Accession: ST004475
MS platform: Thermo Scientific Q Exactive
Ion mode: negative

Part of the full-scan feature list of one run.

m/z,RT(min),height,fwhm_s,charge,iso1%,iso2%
96.939,17.57,7.1e4,4,-,-,-
95.011,17.58,6.5e4,7,-,-,-
141.071,17.59,1.0e5,19,-,-,-
92.035,17.59,7.8e4,4,-,-,-
97.000,17.59,7.5e4,16,-,-,-
119.076,17.59,6.9e4,4,-,-,-
191.113,17.59,5.3e4,3,-,-,-
188.905,17.60,4.0e4,229,-,-,-
313.931,17.61,6.9e4,44,1,23,-
95.976,17.65,5.9e4,135,-,-,-
141.072,17.65,4.6e4,4,-,-,-
97.001,17.65,3.1e4,4,-,-,-
140.963,17.66,9.9e4,7,-,-,-
155.065,17.66,4.3e4,4,-,-,-
236.953,17.67,1.2e5,80,-,-,-
157.006,17.67,1.1e5,78,-,-,-
278.000,17.67,6.5e4,55,-,-,-
237.950,17.69,4.7e4,52,-,-,-
96.939,17.71,3.5e4,11,-,-,-
140.964,17.72,6.4e4,7,-,-,-
227.005,17.73,4.4e4,158,-,-,-
135.051,17.75,9.7e4,7,-,-,-
155.064,17.75,9.2e4,2,-,-,-
346.260,17.75,8.2e4,4,-,-,-
271.228,17.75,6.0e4,2,-,-,-
191.113,17.75,5.3e4,2,-,-,-
165.078,17.75,4.8e4,5,-,-,-
123.036,17.75,3.8e4,2,-,-,-
107.036,17.75,3.0e4,5,-,-,-
154.940,17.76,9.3e4,6,-,-,-
118.994,17.77,3.6e4,12,-,-,-
208.935,17.78,4.7e4,54,-,-,-
213.964,17.78,3.2e4,116,-,-,-
232.925,17.79,3.1e4,71,-,-,-
200.023,17.83,4.0e4,74,-,-,-
155.063,17.84,9.9e4,13,-,-,-
173.957,17.84,9.8e4,55,1,19,-
94.951,17.84,4.7e4,11,-,-,-
97.000,17.84,3.1e4,9,-,-,-
157.006,17.85,1.2e5,16,-,-,-
121.073,17.85,5.0e4,3,-,-,-
121.039,17.85,3.1e4,6,-,-,-
140.963,17.87,8.3e4,11,-,-,-
157.976,17.87,4.4e4,91,-,-,-
95.011,17.87,3.9e4,3,-,-,-
166.984,17.88,1.6e5,175,-,-,-
459.327,17.88,1.6e5,8,1,40,7
519.348,17.88,7.0e4,8,1,35,-
141.071,17.88,5.3e4,3,-,-,-
522.322,17.88,4.7e4,8,1,33,-
120.987,17.88,3.6e4,8,-,-,-
232.979,17.91,1.5e5,81,-,-,-
154.948,17.92,3.4e5,73,-,-,-
94.951,17.92,8.4e4,9,-,-,-
174.955,17.92,7.0e4,62,-,-,-
156.005,17.93,1.9e5,208,-,-,-
111.020,17.96,3.3e5,3,-,-,-
92.035,17.96,4.8e4,3,-,-,-
83.049,17.96,3.1e4,13,-,-,-
156.998,17.98,3.1e5,211,-,-,-
136.991,17.99,1.5e5,209,-,-,-
196.994,18.00,1.1e5,56,-,-,-
95.980,18.03,2.9e5,65,-,-,-
336.899,18.03,5.9e4,55,-,-,-
95.011,18.06,7.8e4,10,-,-,-
141.071,18.06,6.7e4,10,-,-,-
76.970,18.07,2.4e5,56,-,-,-
96.977,18.07,2.0e5,61,-,-,-
96.985,18.07,4.7e4,46,-,-,-
402.359,18.08,7.2e4,15,1,26,-
430.390,18.09,1.8e5,14,1,22,-
94.951,18.09,7.9e4,13,-,-,-
154.940,18.11,9.0e4,15,-,-,-
155.064,18.13,8.8e4,28,-,-,-
258.975,18.15,3.0e4,98,-,-,-
140.964,18.17,7.0e4,15,-,-,-
141.070,18.18,4.9e4,7,-,-,-
114.936,18.20,8.8e4,16,-,-,-
155.063,18.20,6.0e4,8,-,-,-
95.010,18.20,4.3e4,8,-,-,-
154.940,18.25,8.1e4,6,-,-,-
140.964,18.25,6.4e4,6,-,-,-
94.951,18.25,6.0e4,6,-,-,-
173.957,18.27,6.1e4,49,-,-,-
154.940,18.32,7.4e4,6,-,-,-
140.963,18.32,6.3e4,6,-,-,-
94.951,18.32,5.0e4,6,-,-,-
83.001,18.32,3.6e4,35,-,-,-
155.064,18.42,6.3e4,8,-,-,-
141.071,18.42,4.9e4,8,-,-,-
380.905,18.42,4.1e4,74,-,-,-
95.011,18.44,5.3e4,6,-,-,-
154.940,18.48,7.2e4,22,-,-,-
86.000,18.52,3.6e5,55,-,-,-
155.064,18.57,6.3e4,2,-,-,-
248.973,18.58,4.4e4,58,-,-,-
155.064,18.63,5.5e4,3,-,-,-
95.011,18.63,4.8e4,3,-,-,-
141.071,18.63,4.6e4,3,-,-,-
140.963,18.65,5.6e4,7,-,-,-
